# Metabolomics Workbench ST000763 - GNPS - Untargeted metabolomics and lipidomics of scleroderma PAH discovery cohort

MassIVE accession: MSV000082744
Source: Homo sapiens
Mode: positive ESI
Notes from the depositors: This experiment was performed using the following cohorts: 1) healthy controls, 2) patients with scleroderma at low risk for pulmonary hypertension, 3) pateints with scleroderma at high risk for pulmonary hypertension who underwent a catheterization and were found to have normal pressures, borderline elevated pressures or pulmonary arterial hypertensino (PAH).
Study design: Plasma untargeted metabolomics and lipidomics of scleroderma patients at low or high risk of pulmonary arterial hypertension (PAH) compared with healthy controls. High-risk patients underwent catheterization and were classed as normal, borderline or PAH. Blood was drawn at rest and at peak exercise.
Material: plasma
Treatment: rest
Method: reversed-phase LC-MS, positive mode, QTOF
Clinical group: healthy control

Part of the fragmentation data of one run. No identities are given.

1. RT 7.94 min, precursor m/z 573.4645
Major (over 10%): [59.063; 573.464]

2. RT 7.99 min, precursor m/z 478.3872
Major (over 10%): [88.076; 88.113; 478.386]
Minor (up to 10%): [418.800]

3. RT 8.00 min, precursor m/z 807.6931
Major (over 10%): [748.619; 807.689]
Minor (up to 10%): [184.073; 360.261; 421.329; 594.613; 624.494; 624.568; 624.624; 666.598; 748.495; 748.556; 789.593; 805.107]

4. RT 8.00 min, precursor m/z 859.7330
Major (over 10%): [184.073; 801.684; 859.731]

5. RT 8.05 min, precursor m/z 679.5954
Major (over 10%): [59.063; 679.604]
Minor (up to 10%): [579.584; 580.594; 581.527; 602.582; 603.583; 603.607]

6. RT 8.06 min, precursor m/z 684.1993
Major (over 10%): [341.018; 355.072; 429.090; 684.203]
Minor (up to 10%): [147.066; 207.033; 221.085; 223.062; 267.004; 281.052; 295.102; 400.986; 415.030; 682.110]

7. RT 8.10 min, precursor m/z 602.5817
Major (over 10%): [262.253; 602.587]
Minor (up to 10%): [88.077; 88.114; 236.235; 250.254; 264.269; 280.264; 283.264; 567.524; 572.575; 584.577]

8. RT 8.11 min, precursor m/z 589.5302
Major (over 10%): [59.063; 589.528]

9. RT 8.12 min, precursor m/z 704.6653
Major (over 10%): [59.063; 184.073; 704.664]
Minor (up to 10%): [185.077; 369.351; 589.577; 619.590; 628.598; 686.552; 687.563]

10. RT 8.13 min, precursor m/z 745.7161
Major (over 10%): [184.073; 262.254; 628.600; 646.612; 745.716]
Minor (up to 10%): [264.267; 610.589]

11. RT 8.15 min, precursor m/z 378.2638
Major (over 10%): [100.115; 201.047; 279.093]
Minor (up to 10%): [256.968; 257.970; 295.208]

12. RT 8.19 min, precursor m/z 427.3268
Major (over 10%): [162.947; 264.267; 418.324; 427.329]
Minor (up to 10%): [83.094; 100.111; 101.119; 118.920; 136.935; 184.074; 222.019; 295.199; 368.391; 406.338]

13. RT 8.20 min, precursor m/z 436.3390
Major (over 10%): [149.023; 391.279; 436.342]
Minor (up to 10%): [127.083; 167.032; 337.173]

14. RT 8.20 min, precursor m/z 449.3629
Major (over 10%): [59.063; 350.347; 366.200; 410.331; 419.338; 449.366]
Minor (up to 10%): [428.332; 428.811; 428.840]

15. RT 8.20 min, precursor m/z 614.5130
Major (over 10%): [100.113; 579.531; 614.520]
Minor (up to 10%): [83.087; 281.016; 281.061; 295.039; 313.269; 415.253; 429.221; 579.358; 579.370; 597.358; 597.382]

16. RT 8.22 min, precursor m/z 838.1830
Major (over 10%): [654.615; 655.618; 778.608; 779.610; 838.182]

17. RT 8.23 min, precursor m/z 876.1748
Major (over 10%): [184.073; 778.617; 815.697; 816.624; 817.704; 837.680; 838.688; 846.161; 876.175]
Minor (up to 10%): [654.624; 779.609; 816.709; 835.172; 845.657]

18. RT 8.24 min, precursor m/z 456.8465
Major (over 10%): [162.949; 418.324; 426.823; 427.327; 427.833; 456.844]
Minor (up to 10%): [222.025; 264.271; 397.792; 417.819]

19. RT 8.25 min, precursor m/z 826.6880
Major (over 10%): [184.074; 654.614; 778.607; 815.699]
Minor (up to 10%): [768.584]

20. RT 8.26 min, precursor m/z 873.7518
Major (over 10%): [184.073; 815.701; 873.752]

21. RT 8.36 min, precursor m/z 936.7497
Major (over 10%): [878.699; 936.750]
Minor (up to 10%): [184.073; 851.695]

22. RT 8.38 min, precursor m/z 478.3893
Major (over 10%): [88.077; 88.113; 478.386]
Minor (up to 10%): [427.830]

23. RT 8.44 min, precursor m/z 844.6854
Major (over 10%): [184.073; 827.665; 844.677]
Minor (up to 10%): [219.172; 243.079; 299.141; 351.133; 407.198; 589.395; 645.452; 778.606; 786.602; 792.633; 837.681]

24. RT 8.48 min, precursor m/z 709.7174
Major (over 10%): [88.113; 604.602; 610.609; 622.623; 709.714]
Minor (up to 10%): [59.064; 101.107; 236.238; 282.281; 586.577; 586.605; 632.521; 664.454; 674.567]

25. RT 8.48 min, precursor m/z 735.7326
Major (over 10%): [88.113; 618.623; 630.617; 636.630; 648.628; 735.731]
Minor (up to 10%): [184.073; 262.253; 264.270; 278.285; 339.287; 612.591; 612.621; 630.579]

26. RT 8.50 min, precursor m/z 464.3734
Major (over 10%): [74.098; 293.210; 343.013; 434.338; 434.834; 447.118]
Minor (up to 10%): [88.113; 100.115; 162.940; 280.160; 425.337]

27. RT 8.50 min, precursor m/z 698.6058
Major (over 10%): [369.353; 663.575; 680.652; 698.604]
Minor (up to 10%): [161.131; 189.161; 215.180; 257.230; 259.241; 277.212; 287.273; 295.226; 583.539; 662.661]

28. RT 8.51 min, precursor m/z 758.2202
Major (over 10%): [281.051; 503.110; 758.219]
Minor (up to 10%): [147.065; 184.072; 207.034; 221.086; 295.101; 295.120; 341.016; 355.072; 415.037; 429.088; 475.012]

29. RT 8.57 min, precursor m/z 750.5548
Major (over 10%): [633.634; 650.640; 651.645; 750.549]
Minor (up to 10%): [88.113; 310.310; 632.631; 645.636; 663.445]

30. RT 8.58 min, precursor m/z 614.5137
Major (over 10%): [100.113; 614.518]
Minor (up to 10%): [83.089; 133.084; 281.013; 313.042; 313.283; 429.239; 563.337; 563.361; 579.360; 579.387; 579.534; 597.439]

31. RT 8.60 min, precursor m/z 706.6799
Major (over 10%): [333.276; 385.346; 629.525; 689.573; 706.680]
Minor (up to 10%): [59.063; 184.074; 367.333; 409.337; 547.473; 591.566; 671.571; 671.615; 689.548]

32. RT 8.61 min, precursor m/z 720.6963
Major (over 10%): [579.532; 720.695]
Minor (up to 10%): [59.062; 100.110; 184.071; 310.311; 603.638; 605.533; 619.601; 619.632; 621.629; 633.622]

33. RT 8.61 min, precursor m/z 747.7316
Major (over 10%): [262.254; 612.603; 630.614; 648.629; 747.725]
Minor (up to 10%): [100.112; 111.093; 184.073; 264.267; 280.258; 370.359; 612.628; 630.661; 689.602]

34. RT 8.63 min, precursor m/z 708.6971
Major (over 10%): [708.697]
Minor (up to 10%): [59.063; 73.078; 386.347; 495.264; 593.556; 607.380; 645.617; 650.644; 663.463; 663.636; 667.217; 691.455; 691.548]

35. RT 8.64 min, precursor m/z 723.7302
Major (over 10%): [88.113; 264.268; 618.619; 624.628; 636.629; 723.734]
Minor (up to 10%): [370.359; 600.607; 606.621]

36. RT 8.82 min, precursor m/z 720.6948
Major (over 10%): [579.535]
Minor (up to 10%): [100.112; 184.073; 310.309; 313.275; 327.291; 369.352; 423.389; 605.550; 621.637; 634.634; 685.581; 685.661; 702.682]

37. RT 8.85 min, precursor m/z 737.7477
Major (over 10%): [88.113; 264.269; 632.633; 650.644; 737.747]
Minor (up to 10%): [614.625; 638.644]

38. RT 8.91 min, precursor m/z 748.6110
Major (over 10%): [648.468; 649.465; 748.608]
Minor (up to 10%): [184.071; 432.349; 492.374; 607.582; 629.528; 649.595; 713.634]

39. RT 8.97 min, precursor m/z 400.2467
Major (over 10%): [88.075; 88.113; 400.246]
Minor (up to 10%): [74.099; 100.114; 102.098; 341.078; 341.180; 382.316; 383.202; 383.263; 383.289]

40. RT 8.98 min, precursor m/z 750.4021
Major (over 10%): [709.379; 750.409]

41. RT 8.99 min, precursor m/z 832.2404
Major (over 10%): [355.070; 832.242]
Minor (up to 10%): [184.074; 207.031; 221.085; 267.000; 281.051; 341.015; 369.116; 415.036; 429.087; 503.115; 577.128; 772.609]

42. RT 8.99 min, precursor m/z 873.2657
Major (over 10%): [184.072; 786.599; 873.265]
Minor (up to 10%): [59.064; 86.099; 125.002; 184.086; 185.072; 755.711; 786.543; 786.576; 829.298; 864.557]

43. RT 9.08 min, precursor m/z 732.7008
Major (over 10%): [88.113; 732.696]
Minor (up to 10%): [184.073; 369.352; 370.352; 371.357; 435.373; 463.396; 547.327; 645.591; 646.648; 674.638; 697.597; 715.589]

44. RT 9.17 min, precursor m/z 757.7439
Major (over 10%): [100.113; 757.742]
Minor (up to 10%): [83.087; 337.241; 697.588]

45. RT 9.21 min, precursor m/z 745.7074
Major (over 10%): [88.077; 88.113; 745.710]

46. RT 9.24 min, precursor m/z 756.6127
Major (over 10%): [337.241; 696.587; 756.604]
Minor (up to 10%): [100.112; 184.073; 397.290]

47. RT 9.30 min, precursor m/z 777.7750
Major (over 10%): [264.269; 660.666; 678.677; 777.780]
Minor (up to 10%): [642.655]

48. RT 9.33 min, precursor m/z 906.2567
Major (over 10%): [355.069; 429.088; 906.256]
Minor (up to 10%): [207.033; 221.084; 266.997; 281.053; 295.106; 341.019; 369.129; 415.035; 489.052; 503.108; 889.211]

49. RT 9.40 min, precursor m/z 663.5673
Major (over 10%): [277.216; 295.226; 369.352; 495.262; 551.329; 607.391; 663.567]
Minor (up to 10%): [147.115; 161.132; 439.204; 562.403; 576.396]

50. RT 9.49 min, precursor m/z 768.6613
Major (over 10%): [184.073; 751.641; 768.660]
Minor (up to 10%): [149.131; 151.072; 191.104; 338.343; 397.323; 470.418; 579.538; 627.524; 627.545; 732.732; 750.736]

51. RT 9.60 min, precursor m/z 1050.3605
Major (over 10%): [88.074; 88.113; 937.573; 969.543; 983.777; 990.551; 1006.594]
Minor (up to 10%): [88.081; 990.298]

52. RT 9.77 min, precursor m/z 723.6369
Major (over 10%): [59.063; 723.640]
Minor (up to 10%): [100.115; 452.234; 453.208; 607.392; 608.558; 663.452; 663.494; 705.732; 706.685]

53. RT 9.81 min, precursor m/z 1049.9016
Major (over 10%): [184.073; 1031.901; 1049.893]
Minor (up to 10%): [264.268; 613.612; 767.619; 767.654; 769.665; 793.673; 823.667; 923.748; 936.557; 989.707; 996.665]

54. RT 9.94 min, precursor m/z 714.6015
Major (over 10%): [367.336; 369.351; 385.349; 714.602]
Minor (up to 10%): [161.134; 540.475]

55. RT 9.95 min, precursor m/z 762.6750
Major (over 10%): [100.113; 184.073; 762.674]
Minor (up to 10%): [83.086; 125.002; 185.075; 295.229; 369.353; 607.366; 607.403; 663.461; 744.600; 744.767]

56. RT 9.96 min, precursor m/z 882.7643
Major (over 10%): [197.080; 198.083; 561.486; 583.473; 585.486; 587.504; 589.515; 595.476; 597.484; 601.515; 623.500; 864.813; 865.724; 875.718]

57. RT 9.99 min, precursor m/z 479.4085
Major (over 10%): [88.077; 88.113; 89.117]

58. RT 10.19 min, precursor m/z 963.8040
Major (over 10%): [878.726; 903.735; 905.746; 963.801]
Minor (up to 10%): [59.063; 599.495; 919.717; 928.817; 946.842; 954.769]

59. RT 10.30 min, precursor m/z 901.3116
Major (over 10%): [577.513; 578.518; 579.523; 580.531; 600.505; 601.513; 626.523; 627.525; 883.765; 901.314]
Minor (up to 10%): [596.857; 602.517; 603.528; 884.764]

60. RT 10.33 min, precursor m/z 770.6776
Major (over 10%): [100.113; 770.680]
Minor (up to 10%): [83.087; 184.075; 341.178; 342.179; 370.366; 629.549]

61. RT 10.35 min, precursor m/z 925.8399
Major (over 10%): [578.521; 603.533; 604.537; 624.505; 625.517; 626.521; 628.536; 652.536; 908.777]
Minor (up to 10%): [287.237; 339.289; 577.516; 602.520; 623.500]

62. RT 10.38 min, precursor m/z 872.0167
Major (over 10%): [263.266; 264.261; 572.577; 574.488; 574.578; 575.480; 576.498; 577.496; 588.605; 598.501; 600.499; 853.922; 854.816; 854.846]

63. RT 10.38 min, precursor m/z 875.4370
Major (over 10%): [575.502; 576.506; 577.517; 578.521; 601.517; 602.521; 604.537; 858.761]
Minor (up to 10%): [263.236; 603.533; 840.752; 857.755]

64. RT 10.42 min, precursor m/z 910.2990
Major (over 10%): [605.840; 606.847; 607.854; 608.860; 609.864; 610.872; 910.297]
Minor (up to 10%): [369.353; 604.832; 611.882; 612.882; 627.556]

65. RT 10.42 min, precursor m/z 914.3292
Major (over 10%): [609.864; 610.872; 611.878; 612.883; 914.326]
Minor (up to 10%): [608.863; 613.890; 895.867]

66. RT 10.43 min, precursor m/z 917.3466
Major (over 10%): [612.883; 613.889; 917.341]
Minor (up to 10%): [611.878; 614.892]

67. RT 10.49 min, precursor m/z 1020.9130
Major (over 10%): [88.077; 88.113; 100.114; 578.519; 679.462; 856.773; 960.732; 1003.715]
Minor (up to 10%): [551.508; 552.498; 960.779; 985.740; 1002.744; 1003.778]

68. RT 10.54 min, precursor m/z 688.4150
Major (over 10%): [369.354]
Minor (up to 10%): [135.120; 245.234; 431.096]

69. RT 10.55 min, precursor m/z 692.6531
Major (over 10%): [369.352; 370.355; 371.359]
Minor (up to 10%): [675.597]

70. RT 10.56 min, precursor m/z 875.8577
Major (over 10%): [575.502; 576.507; 577.517; 578.521; 601.520; 602.518; 603.534; 858.758]
Minor (up to 10%): [579.530; 604.536; 788.621; 858.790]

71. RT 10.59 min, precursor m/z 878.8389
Major (over 10%): [576.506; 577.516; 578.522; 579.525; 580.538; 581.539; 603.535; 604.537; 605.541]
Minor (up to 10%): [575.501; 607.559; 861.780]

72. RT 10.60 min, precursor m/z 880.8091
Major (over 10%): [579.529; 580.528; 581.532; 606.542; 880.810]
Minor (up to 10%): [550.491; 551.504; 577.517; 578.516; 582.554; 583.558; 604.538; 605.540; 607.548]

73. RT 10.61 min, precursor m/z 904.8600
Major (over 10%): [601.516; 602.521; 603.528; 604.537; 605.541; 606.553; 607.557; 887.797]
Minor (up to 10%): [575.500; 577.511; 578.520; 579.525; 630.553; 631.557]

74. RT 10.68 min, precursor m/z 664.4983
Major (over 10%): [369.352; 629.531]
Minor (up to 10%): [147.118; 161.133; 367.334; 495.264; 496.263; 552.329; 565.559; 608.375; 647.543]

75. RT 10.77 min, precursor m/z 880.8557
Major (over 10%): [551.501; 577.515; 578.521; 579.527; 580.538; 581.539; 605.547; 606.553; 607.558]

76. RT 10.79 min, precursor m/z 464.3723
Major (over 10%): [74.099; 343.016; 431.084; 447.115; 464.378]
Minor (up to 10%): [88.111; 100.111; 102.127; 131.067; 447.102; 447.143]

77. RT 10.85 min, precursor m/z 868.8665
Major (over 10%): [579.533; 580.536; 581.539]

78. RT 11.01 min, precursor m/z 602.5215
Major (over 10%): [88.113; 602.516]
Minor (up to 10%): [88.077; 217.117; 252.273]

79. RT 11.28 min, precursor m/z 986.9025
Major (over 10%): [601.518; 687.626; 689.643; 986.909]
Minor (up to 10%): [575.501; 603.535; 713.644; 969.880]

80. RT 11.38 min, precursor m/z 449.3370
Major (over 10%): [59.063; 350.343; 366.179; 366.217]
Minor (up to 10%): [84.083; 88.113; 102.124; 320.197; 348.158; 350.208; 362.219; 389.020; 389.135; 432.308]

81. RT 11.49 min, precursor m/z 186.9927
Major (over 10%): [85.948; 104.993; 113.977; 127.956; 145.094; 145.965; 169.964; 186.993]
Minor (up to 10%): [54.938; 67.935; 109.944; 113.938; 145.104]

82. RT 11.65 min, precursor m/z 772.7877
Major (over 10%): [475.523; 755.762; 772.790]
Minor (up to 10%): [184.073; 279.231; 298.275; 492.549; 571.616; 643.636]

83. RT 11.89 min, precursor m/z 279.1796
Major (over 10%): [98.976; 149.023; 158.997; 159.033; 201.046; 219.054; 219.090]
Minor (up to 10%): [88.113; 121.029; 158.013; 173.051; 205.086; 219.017]

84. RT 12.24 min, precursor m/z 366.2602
Major (over 10%): [88.113; 201.046; 279.093; 366.260]
Minor (up to 10%): [223.108; 279.181; 282.181; 331.259]

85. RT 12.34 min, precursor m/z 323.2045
Major (over 10%): [104.993; 159.032; 262.983]
Minor (up to 10%): [98.977; 180.078; 197.129; 203.026; 219.094; 222.125; 240.141; 240.169; 262.935; 263.081; 263.984]

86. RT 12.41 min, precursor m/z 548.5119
Major (over 10%): [107.049; 149.059; 167.070; 419.350; 475.413; 531.472]
Minor (up to 10%): [163.110; 205.118; 219.176; 465.248; 489.248; 513.402; 531.278]

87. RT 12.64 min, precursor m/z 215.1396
Major (over 10%): [113.951; 131.083; 131.962; 154.977; 173.128]
Minor (up to 10%): [69.962; 71.942; 89.036; 173.092; 174.008; 198.131]

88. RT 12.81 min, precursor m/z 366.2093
Major (over 10%): [88.113; 201.046; 279.093]
Minor (up to 10%): [223.106; 263.018; 282.184]

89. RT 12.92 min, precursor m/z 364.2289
Major (over 10%): [88.114; 100.113; 281.156; 303.939; 322.175; 329.248; 364.227]
Minor (up to 10%): [84.083; 102.130; 262.983; 278.905; 281.198; 303.971; 347.257]

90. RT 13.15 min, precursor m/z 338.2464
Major (over 10%): [83.087; 84.082; 88.114; 100.113; 195.074; 237.129; 239.145; 254.186; 255.143; 296.159; 296.195]
Minor (up to 10%): [212.139; 277.958; 321.202]

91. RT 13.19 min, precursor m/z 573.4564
Major (over 10%): [59.063; 573.464]
Minor (up to 10%): [183.187; 252.981; 261.116; 455.227; 513.190; 522.294; 538.350]
